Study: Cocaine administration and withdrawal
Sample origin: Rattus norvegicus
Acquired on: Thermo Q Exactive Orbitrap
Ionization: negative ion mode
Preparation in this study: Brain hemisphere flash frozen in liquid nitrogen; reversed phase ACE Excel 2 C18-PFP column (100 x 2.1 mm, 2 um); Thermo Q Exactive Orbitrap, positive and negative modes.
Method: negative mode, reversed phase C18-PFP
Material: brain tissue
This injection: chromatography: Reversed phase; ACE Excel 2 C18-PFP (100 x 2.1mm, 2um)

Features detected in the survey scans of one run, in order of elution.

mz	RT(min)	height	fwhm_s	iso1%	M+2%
691.1	5.75	1.2e4	5	-	-
589.4	5.75	1.1e4	3	-	-
587.7	5.75	1.1e4	9	-	-
621.5	5.75	9.8e3	5	-	-
597.5	5.75	7.2e3	4	-	-
754.6	5.75	6.6e3	4	-	-
336.4	5.76	2.9e4	4	38	-
818.2	5.76	2.9e4	15	78	-
836.5	5.76	1.8e4	7	-	-
826.5	5.76	1.6e4	3	-	-
710.6	5.76	1.5e4	3	-	-
400.8	5.76	1.5e4	8	-	-
845.5	5.76	1.3e4	2	-	-
356.7	5.76	1.3e4	5	-	-
709.3	5.76	1.0e4	2	-	-
623.4	5.76	9.4e3	6	-	-
688.8	5.76	7.6e3	9	-	-
151.1	5.76	5.7e3	7	-	-
603.5	5.77	2.4e4	3	-	-
917.8	5.77	1.8e4	5	-	-
675.7	5.77	1.7e4	6	-	-
693.5	5.77	1.6e4	1	54	-
496.3	5.77	1.5e4	2	-	-
691.9	5.77	1.3e4	3	-	-
626.0	5.77	1.1e4	2	-	-
395.3	5.77	1.0e4	4	-	-
985.8	5.77	9.9e3	3	40	-
497.5	5.77	9.5e3	3	-	-
840.4	5.77	9.0e3	3	-	-
928.5	5.77	8.9e3	4	-	-
990.3	5.77	8.2e3	3	-	-
250.3	5.77	7.5e3	3	-	-
952.7	5.77	6.9e3	7	-	-
534.6	5.77	6.6e3	12	-	-
643.7	5.77	6.5e3	4	-	-
859.6	5.78	3.9e4	5	-	-
902.3	5.78	3.7e4	14	82	-
645.0	5.78	3.0e4	4	-	-
535.5	5.78	1.2e4	5	-	-
925.3	5.78	1.1e4	2	-	-
677.4	5.78	9.9e3	6	-	-
989.2	5.78	8.2e3	5	-	-
710.1	5.78	7.9e3	5	-	-
382.4	5.78	6.2e3	3	-	-
601.9	5.78	2.7e4	2	-	-
663.9	5.78	2.3e4	3	49	-
323.4	5.78	2.3e4	3	-	-
519.6	5.78	1.7e4	2	-	-
659.5	5.78	1.7e4	6	-	-
433.3	5.78	1.5e4	3	-	-
501.4	5.78	1.4e4	6	-	-
730.7	5.78	1.4e4	10	-	-
655.9	5.78	1.4e4	4	-	-
183.2	5.78	1.2e4	8	-	-
982.4	5.78	1.2e4	4	-	-
929.5	5.78	1.2e4	6	-	-
745.7	5.78	1.0e4	4	-	-
466.5	5.78	9.2e3	5	-	-
467.5	5.78	8.9e3	3	-	-
229.1	5.78	8.5e3	8	-	-
984.7	5.78	8.0e3	4	-	-
814.9	5.78	7.2e3	3	-	-
621.1	5.78	6.6e3	3	-	-
977.7	5.78	6.6e3	5	76	-
492.4	5.79	2.8e4	2	29	-
656.5	5.79	2.7e4	6	-	-
392.6	5.79	2.6e4	5	-	-
918.7	5.79	2.1e4	5	-	-
685.2	5.79	2.1e4	2	-	-
837.2	5.79	2.1e4	2	-	-
765.5	5.79	1.7e4	6	38	-
239.3	5.79	1.7e4	3	-	-
453.2	5.79	1.2e4	2	-	-
895.4	5.79	1.1e4	4	-	-
601.2	5.79	1.0e4	5	-	-
872.2	5.79	1.0e4	3	-	-
451.2	5.79	9.6e3	3	-	-
313.2	5.79	9.4e3	3	-	-
948.0	5.79	9.4e3	3	-	-
421.3	5.79	9.3e3	3	-	-
885.1	5.79	8.9e3	3	-	-
411.4	5.79	8.8e3	7	-	-
127.1	5.79	8.2e3	3	-	-
996.2	5.79	7.8e3	2	-	-
416.2	5.79	6.9e3	4	-	-
135.1	5.79	6.3e3	3	-	-
700.6	5.79	5.9e3	4	-	-
613.3	5.79	5.8e3	4	-	-
417.5	5.80	3.1e4	3	-	-
834.5	5.80	2.8e4	9	-	-
898.4	5.80	2.3e4	3	-	-
376.1	5.80	2.2e4	2	-	-
806.7	5.80	1.4e4	4	79	-
743.6	5.80	1.2e4	4	-	-
906.4	5.80	1.2e4	3	51	-
267.3	5.80	1.1e4	5	-	-
405.4	5.80	1.1e4	4	-	-
296.3	5.80	9.5e3	3	-	-
933.4	5.80	7.2e3	2	-	-
855.1	5.80	7.2e3	3	-	-
822.0	5.80	6.5e3	5	-	-
355.3	5.80	5.9e3	4	-	-
459.4	5.80	4.2e4	4	49	-
685.7	5.80	3.8e4	9	-	-
375.1	5.80	3.7e4	3	-	-
915.4	5.80	1.8e4	7	-	-
928.2	5.80	1.6e4	2	-	-
881.5	5.80	1.5e4	4	-	-
957.4	5.80	1.4e4	3	-	-
917.4	5.80	1.4e4	10	-	-
914.2	5.80	1.3e4	4	-	-
838.8	5.80	1.1e4	2	-	-
844.0	5.80	8.9e3	2	-	-
869.9	5.80	8.2e3	3	-	-
372.4	5.80	7.1e3	3	-	-
937.3	5.80	6.5e3	3	-	-
936.3	5.80	6.0e3	4	-	-
950.2	5.80	6.0e3	2	-	-
424.4	5.80	5.6e3	4	-	-
858.5	5.81	1.4e4	6	-	-
608.2	5.81	1.3e4	6	-	-
308.4	5.81	9.9e3	3	-	-
961.9	5.81	9.3e3	7	-	-
361.4	5.81	7.0e3	7	-	-
602.4	5.81	6.9e3	4	-	-
701.4	5.81	6.4e3	7	-	-
999.4	5.81	6.3e3	5	-	-
783.7	5.81	6.1e3	7	-	-
173.0	5.82	1.6e4	19	-	-
944.3	5.82	1.6e4	11	-	-
953.5	5.82	1.5e4	3	-	-
870.8	5.82	1.3e4	8	-	-
847.5	5.82	1.3e4	4	-	-
910.0	5.82	1.0e4	3	-	-
750.1	5.82	8.5e3	3	-	-
909.2	5.82	7.5e3	11	-	-
922.3	5.82	6.7e3	8	-	-
544.3	5.82	5.6e3	3	-	-
775.6	5.82	5.6e3	7	-	-
672.1	5.83	1.9e4	2	-	-
857.5	5.83	1.5e4	4	-	-
930.7	5.83	1.3e4	2	61	-
703.1	5.83	1.2e4	4	-	-
228.5	5.83	1.1e4	5	-	-
721.4	5.83	9.4e3	3	-	-
706.7	5.83	9.1e3	7	-	-
778.5	5.83	8.5e3	5	-	-
754.6	5.83	7.9e3	7	-	-
651.5	5.83	7.8e3	2	-	-
972.6	5.83	7.8e3	4	98	-
787.6	5.83	7.4e3	11	-	-
643.1	5.83	7.4e3	4	-	-
813.7	5.83	6.7e3	5	-	-
393.8	5.83	3.6e4	5	-	-
227.2	5.83	2.6e4	2	-	-
849.3	5.83	2.2e4	4	-	-
840.3	5.83	1.7e4	4	-	-
945.3	5.83	1.7e4	3	-	-
923.3	5.83	1.3e4	3	-	-
993.7	5.83	8.9e3	3	-	-
865.6	5.83	7.6e3	4	-	-
777.2	5.83	7.2e3	5	-	-
618.6	5.83	6.5e3	4	-	-
291.2	5.84	4.1e4	2	19	-
382.8	5.84	3.7e4	3	31	-
350.3	5.84	2.7e4	2	-	-
273.2	5.84	2.5e4	3	-	-
630.4	5.84	2.4e4	6	-	-
674.7	5.84	2.2e4	6	-	-
686.6	5.84	1.9e4	9	-	-
792.8	5.84	1.5e4	4	-	-
443.3	5.84	1.5e4	2	-	-
568.1	5.84	1.5e4	1	-	-
368.7	5.84	1.4e4	2	-	-
928.8	5.84	1.3e4	6	-	-
939.3	5.84	1.2e4	4	-	-
369.4	5.84	1.2e4	3	-	-
964.9	5.84	1.2e4	4	-	-
608.9	5.84	1.2e4	4	-	-
314.3	5.84	1.1e4	7	-	-
712.6	5.84	1.0e4	4	-	-
884.3	5.84	1.0e4	5	-	-
795.2	5.84	9.5e3	3	-	-
552.7	5.84	9.4e3	9	-	-
449.4	5.84	9.0e3	3	-	-
639.8	5.84	8.8e3	4	-	-
448.5	5.84	8.2e3	8	-	-
161.1	5.84	7.2e3	4	-	-
600.5	5.84	7.0e3	4	-	-
570.0	5.85	2.8e4	2	37	-
371.0	5.85	2.3e4	4	-	-
550.6	5.85	1.8e4	4	54	-
837.7	5.85	1.7e4	6	-	-
930.4	5.85	1.6e4	3	49	-
791.6	5.85	1.5e4	6	-	-
704.5	5.85	1.3e4	9	-	-
925.0	5.85	1.3e4	3	-	-
812.7	5.85	9.5e3	12	-	-
962.8	5.85	9.4e3	4	-	-
553.3	5.85	7.6e3	8	-	-
523.4	5.85	7.4e3	14	-	-
741.7	5.85	7.3e3	9	-	-
830.2	5.85	7.0e3	4	-	-
801.6	5.85	5.7e3	7	-	-
627.4	5.86	3.4e4	23	-	-
848.1	5.86	1.4e4	7	-	-
826.8	5.86	1.4e4	2	-	-
952.3	5.86	1.4e4	3	-	-
914.5	5.86	1.3e4	9	-	-
786.5	5.86	1.3e4	5	-	-
805.5	5.86	9.1e3	5	-	-
880.2	5.86	9.0e3	3	-	-
527.4	5.86	6.6e3	5	-	-
699.7	5.86	6.6e3	13	-	-
891.3	5.86	2.7e4	13	-	-
657.8	5.86	2.5e4	13	-	-
905.4	5.86	1.7e4	8	-	-
670.9	5.86	1.4e4	10	-	-
341.3	5.86	1.2e4	2	-	-
841.2	5.86	1.2e4	6	-	-
852.7	5.86	1.0e4	10	-	-
982.8	5.86	1.0e4	6	-	-
776.3	5.86	9.3e3	5	-	-
845.6	5.86	8.9e3	3	-	-
677.6	5.86	8.8e3	5	-	-
994.7	5.86	8.3e3	8	-	-
868.0	5.86	7.6e3	5	-	-
197.1	5.86	7.5e3	5	-	-
750.9	5.86	7.5e3	8	-	-
384.6	5.86	7.1e3	3	-	-
276.3	5.86	6.8e3	4	-	-
507.5	5.87	3.7e4	3	39	11
958.8	5.87	2.9e4	10	60	-
429.1	5.87	2.1e4	4	26	-
282.4	5.87	1.7e4	4	-	-
918.3	5.87	1.7e4	6	-	-
946.2	5.87	1.4e4	8	-	-
822.3	5.87	1.1e4	13	-	-
841.6	5.87	9.9e3	3	-	-
941.7	5.87	9.8e3	4	-	-
794.7	5.87	9.0e3	5	-	-
708.6	5.87	8.2e3	4	-	-
386.1	5.87	7.0e3	6	-	-
788.7	5.87	6.0e3	2	-	-
834.2	5.88	2.5e4	3	-	-
631.0	5.88	2.2e4	9	-	-
853.6	5.88	2.1e4	6	73	-
916.0	5.88	2.0e4	3	-	-
864.5	5.88	1.5e4	10	-	-
826.1	5.88	1.5e4	3	-	-
900.2	5.88	1.4e4	11	-	-
385.0	5.88	1.4e4	4	-	-
752.6	5.88	1.3e4	5	-	-
932.3	5.88	1.2e4	4	-	-
982.3	5.88	1.2e4	5	75	-
398.1	5.88	9.6e3	6	-	-
995.8	5.88	9.3e3	3	-	-
937.0	5.88	8.6e3	5	-	-
998.2	5.88	7.8e3	2	-	-
907.6	5.88	6.5e3	4	-	-
897.1	5.88	4.2e4	13	-	-
924.0	5.88	2.6e4	4	-	-
954.5	5.88	1.9e4	13	-	-
752.0	5.88	1.9e4	3	-	-
898.9	5.88	1.8e4	6	-	-
957.2	5.88	1.4e4	6	-	-
925.9	5.88	1.3e4	2	-	-
402.4	5.88	1.1e4	4	-	-
794.1	5.88	9.4e3	5	-	-
388.6	5.88	8.2e3	2	-	-
467.4	5.88	8.1e3	3	-	-
265.2	5.88	7.5e3	13	-	-
602.9	5.88	7.2e3	2	-	-
906.9	5.88	7.0e3	4	-	-
499.9	5.88	5.6e3	5	-	-
924.6	5.89	2.8e4	2	-	-
682.7	5.89	2.2e4	9	-	-
764.5	5.89	1.5e4	11	-	-
563.9	5.89	1.4e4	3	-	-
956.2	5.89	1.3e4	4	-	-
689.8	5.89	1.3e4	3	-	-
937.6	5.89	9.5e3	8	-	-
641.5	5.89	9.1e3	7	-	-
804.5	5.89	7.7e3	10	-	-
739.7	5.89	7.6e3	3	-	-
610.3	5.89	7.3e3	6	-	-
971.2	5.89	7.2e3	7	-	-
948.3	5.89	6.7e3	4	-	-
912.6	5.90	1.6e4	3	-	-
840.1	5.90	1.3e4	2	-	-
933.0	5.90	9.7e3	7	84	-
398.6	5.90	9.1e3	9	-	-
974.9	5.90	7.5e3	4	-	-
616.5	5.90	7.2e3	15	-	-
322.4	5.90	6.3e3	5	-	-
638.4	5.90	6.1e3	13	-	-
400.0	5.91	2.7e4	3	-	-
882.5	5.91	2.5e4	17	-	-
955.0	5.91	1.3e4	2	-	-
951.9	5.91	1.1e4	4	92	-
795.7	5.91	8.3e3	6	-	-
695.3	5.91	6.4e3	6	-	-
802.5	5.91	6.2e3	3	-	-
807.4	5.91	5.8e3	7	-	-
913.5	5.91	1.7e4	4	-	-
558.4	5.91	1.5e4	5	-	-
886.0	5.91	1.4e4	9	-	-
971.8	5.91	1.2e4	5	-	-
954.0	5.91	1.0e4	3	-	-
906.0	5.91	1.0e4	4	-	-
931.4	5.91	9.8e3	6	-	-
908.7	5.91	9.6e3	7	-	-
970.0	5.91	9.4e3	3	-	-
712.4	5.91	8.5e3	12	-	-
947.3	5.91	8.1e3	6	-	-
984.7	5.91	8.0e3	3	-	-
705.6	5.91	7.6e3	4	-	-
652.6	5.91	7.1e3	4	-	-
631.7	5.92	2.8e4	7	-	-
369.5	5.92	1.8e4	6	-	-
667.6	5.92	1.6e4	4	-	-
943.9	5.92	1.4e4	6	73	-
942.1	5.92	1.2e4	9	-	-
906.4	5.92	1.1e4	10	-	-
988.2	5.92	1.1e4	6	-	-
228.9	5.92	9.6e3	4	-	-
870.4	5.92	8.4e3	6	-	-
755.0	5.92	8.2e3	3	-	-
700.6	5.92	7.1e3	7	-	-
688.5	5.92	7.0e3	3	-	-
691.2	5.92	7.0e3	5	-	-
684.5	5.92	6.8e3	3	-	-
355.7	5.92	6.4e3	4	-	-
780.7	5.92	6.2e3	4	-	-
537.8	5.92	6.0e3	3	-	-
825.4	5.92	6.0e3	8	-	-
848.9	5.93	1.9e4	3	-	-
389.3	5.93	1.3e4	19	-	-
603.6	5.93	1.3e4	3	-	-
608.6	5.93	1.2e4	3	-	-
588.1	5.93	9.3e3	4	-	-
635.7	5.93	8.2e3	9	-	-
748.6	5.93	6.6e3	7	-	-
656.8	5.93	3.9e4	27	-	-
538.5	5.93	3.3e4	13	51	-
633.8	5.93	2.5e4	2	-	-
883.6	5.93	2.1e4	2	-	-
382.3	5.93	1.9e4	2	-	-
930.1	5.93	1.7e4	7	-	-
872.5	5.93	1.3e4	3	-	-
991.7	5.93	9.9e3	3	-	-
709.6	5.93	8.7e3	6	-	-
828.3	5.93	8.7e3	3	-	-
435.4	5.93	8.5e3	4	-	-
183.2	5.93	7.8e3	11	-	-
612.4	5.93	7.7e3	6	50	-
808.6	5.93	6.9e3	4	-	-
747.6	5.93	6.7e3	2	-	-
520.5	5.93	6.4e3	11	-	-
896.4	5.94	2.4e4	8	-	-
644.8	5.94	2.1e4	6	-	-
719.5	5.94	1.5e4	5	-	-
451.5	5.94	1.2e4	2	-	-
540.4	5.94	1.2e4	3	-	-
702.6	5.94	1.0e4	5	-	-
773.1	5.94	9.1e3	4	-	-
806.3	5.94	8.6e3	6	-	-
429.3	5.94	7.8e3	2	-	-
587.7	5.94	7.0e3	3	-	-
580.4	5.94	6.9e3	4	-	-
996.3	5.94	6.3e3	3	-	-
639.6	5.95	2.5e4	2	61	-
577.9	5.95	2.2e4	3	-	-
931.1	5.95	2.0e4	11	-	-
790.6	5.95	1.9e4	14	-	-
241.3	5.95	1.8e4	3	-	-
918.6	5.95	1.6e4	4	-	-
341.2	5.95	1.6e4	2	-	-
569.3	5.95	1.2e4	4	-	-
940.1	5.95	1.0e4	7	-	-
533.5	5.95	9.4e3	3	-	-
691.9	5.95	7.7e3	5	-	-
618.6	5.95	7.1e3	6	-	-
734.9	5.95	6.2e3	2	-	-
352.9	5.96	4.3e4	3	29	-
863.2	5.96	3.6e4	7	-	-
309.3	5.96	3.1e4	3	-	-
278.6	5.96	2.0e4	3	-	-
530.0	5.96	1.5e4	4	-	-
925.7	5.96	1.4e4	4	-	-
658.8	5.96	1.4e4	7	-	-
995.0	5.96	1.4e4	3	-	-
413.1	5.96	1.3e4	3	-	-
955.4	5.96	1.2e4	8	-	-
541.7	5.96	1.2e4	3	45	-
328.3	5.96	9.2e3	2	-	-
431.1	5.96	8.5e3	2	-	-
942.8	5.96	6.9e3	2	-	-
242.3	5.96	6.0e3	8	-	-
492.5	5.96	5.9e3	3	-	-
